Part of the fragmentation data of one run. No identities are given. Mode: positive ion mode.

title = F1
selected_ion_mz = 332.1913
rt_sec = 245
    m=332.1898;h=100
    m=315.1629;h=45
    m=173.1341;h=42
    m=219.1449;h=32
    m=255.1648;h=30
    m=237.1500;h=29
    m=201.1284;h=20
    m=316.1628;h=16
    m=211.1081;h=15
    m=197.1374;h=14
    m=238.1649;h=13
    m=191.1451;h=12
    m=209.1587;h=11
    m=157.1055;h=11
    m=285.1857;h=10
    m=269.1916;h=9
    m=135.0788;h=9
    m=156.0909;h=8

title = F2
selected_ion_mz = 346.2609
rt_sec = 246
    m=117.0389;h=100
    m=346.2644;h=58
    m=283.1084;h=43
    m=329.2121;h=34
    m=254.1933;h=26
    m=257.1288;h=21
    m=214.0880;h=19
    m=272.1292;h=19
    m=143.0890;h=18
    m=183.1193;h=18
    m=187.0999;h=18
    m=273.2224;h=17
    m=186.0989;h=16
    m=271.2116;h=15
    m=120.0487;h=15
    m=173.1177;h=15
    m=255.1244;h=15
    m=297.2081;h=14

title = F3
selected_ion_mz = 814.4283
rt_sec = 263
    m=814.4295;h=100
    m=187.1097;h=53
    m=159.1136;h=39
    m=216.0961;h=17
    m=565.2912;h=14
    m=207.1135;h=13
    m=86.0957;h=12
    m=300.1879;h=11
    m=173.1307;h=11
    m=275.1422;h=10
    m=346.1432;h=9
    m=301.1920;h=9
    m=387.2210;h=8
    m=201.0901;h=8
    m=217.1396;h=8
    m=515.2795;h=8
    m=345.1467;h=7
    m=240.1359;h=7

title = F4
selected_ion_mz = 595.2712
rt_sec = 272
    m=572.2591;h=100
    m=573.2592;h=32
    m=518.2269;h=11
    m=574.2501;h=10
    m=554.2426;h=9
    m=555.2439;h=6
    m=505.2611;h=6
    m=575.2695;h=6
    m=120.0794;h=6
    m=536.2480;h=5
    m=147.1152;h=5
    m=86.0963;h=5
    m=519.2266;h=5
    m=593.3289;h=4
    m=402.7251;h=4
    m=487.9344;h=4
    m=344.1758;h=4
    m=462.2717;h=4

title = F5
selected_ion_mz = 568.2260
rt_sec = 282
    m=545.2098;h=100
    m=527.2003;h=49
    m=411.2217;h=45
    m=429.2328;h=34
    m=447.2422;h=27
    m=546.2141;h=20
    m=412.2245;h=17
    m=393.2130;h=16
    m=465.2523;h=13
    m=509.1870;h=12
    m=528.1984;h=10
    m=355.2639;h=9
    m=430.2415;h=8
    m=547.2208;h=8
    m=491.1740;h=7
    m=133.0889;h=6
    m=543.1940;h=6
    m=529.2000;h=5

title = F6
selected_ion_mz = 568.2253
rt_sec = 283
    m=545.2087;h=100
    m=527.2000;h=57
    m=411.2196;h=46
    m=429.2336;h=34
    m=447.2424;h=29
    m=393.2123;h=27
    m=546.2100;h=16
    m=528.2045;h=15
    m=509.1910;h=14
    m=465.2505;h=14
    m=412.2268;h=10
    m=448.2451;h=8
    m=547.2072;h=7
    m=356.2651;h=7
    m=430.2320;h=6
    m=543.2021;h=6
    m=510.1942;h=6
    m=394.2194;h=5

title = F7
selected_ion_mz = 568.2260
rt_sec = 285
    m=545.2099;h=100
    m=527.2000;h=60
    m=411.2220;h=35
    m=447.2457;h=24
    m=429.2315;h=23
    m=546.2142;h=21
    m=393.2113;h=15
    m=528.1979;h=12
    m=412.2257;h=12
    m=465.2539;h=9
    m=448.2483;h=8
    m=355.2653;h=7
    m=509.1878;h=7
    m=430.2324;h=5
    m=394.2166;h=4
    m=373.2766;h=3
    m=529.1991;h=3
    m=391.2868;h=3

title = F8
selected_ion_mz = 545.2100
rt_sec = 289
    m=429.3012;h=100
    m=545.2089;h=50
    m=373.2742;h=30
    m=430.3096;h=29
    m=355.2630;h=21
    m=411.2172;h=20
    m=527.1998;h=19
    m=447.2466;h=15
    m=411.2857;h=13
    m=429.2236;h=11
    m=187.1536;h=10
    m=528.2041;h=9
    m=221.1497;h=9
    m=409.1814;h=9
    m=393.2094;h=8
    m=144.1047;h=8
    m=543.1675;h=8
    m=287.2036;h=8

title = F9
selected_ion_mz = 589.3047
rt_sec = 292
    m=589.2999;h=100
    m=587.2821;h=84
    m=464.2194;h=71
    m=465.2251;h=49
    m=462.2019;h=35
    m=466.2289;h=32
    m=463.2058;h=28
    m=299.1408;h=21
    m=545.2107;h=21
    m=297.1268;h=18
    m=405.2007;h=17
    m=344.1789;h=16
    m=331.1697;h=16
    m=348.2065;h=15
    m=346.1947;h=15
    m=404.2035;h=14
    m=586.2740;h=14
    m=527.1966;h=13

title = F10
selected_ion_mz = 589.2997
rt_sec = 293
    m=589.3052;h=100
    m=464.2181;h=80
    m=466.2337;h=47
    m=465.2270;h=47
    m=587.2850;h=43
    m=462.2039;h=32
    m=297.1255;h=27
    m=299.1410;h=21
    m=467.2389;h=19
    m=421.2377;h=18
    m=346.1929;h=17
    m=344.1766;h=15
    m=355.2652;h=15
    m=463.2158;h=13
    m=333.1848;h=13
    m=404.1974;h=12
    m=406.2107;h=10
    m=348.2132;h=9

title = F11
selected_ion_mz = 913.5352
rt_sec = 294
    m=373.2744;h=100
    m=355.2626;h=60
    m=413.2661;h=49
    m=371.2664;h=40
    m=506.2800;h=39
    m=389.2695;h=32
    m=356.2703;h=28
    m=407.2770;h=26
    m=374.2791;h=24
    m=353.2563;h=24
    m=390.2719;h=20
    m=372.2599;h=20
    m=408.3141;h=17
    m=427.2647;h=15
    m=391.2828;h=14
    m=405.2683;h=12
    m=815.5588;h=10
    m=408.2780;h=10

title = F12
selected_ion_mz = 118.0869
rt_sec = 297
    m=118.0864;h=100
    m=101.0616;h=13

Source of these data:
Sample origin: Mus musculus
MS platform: maXis
Preparation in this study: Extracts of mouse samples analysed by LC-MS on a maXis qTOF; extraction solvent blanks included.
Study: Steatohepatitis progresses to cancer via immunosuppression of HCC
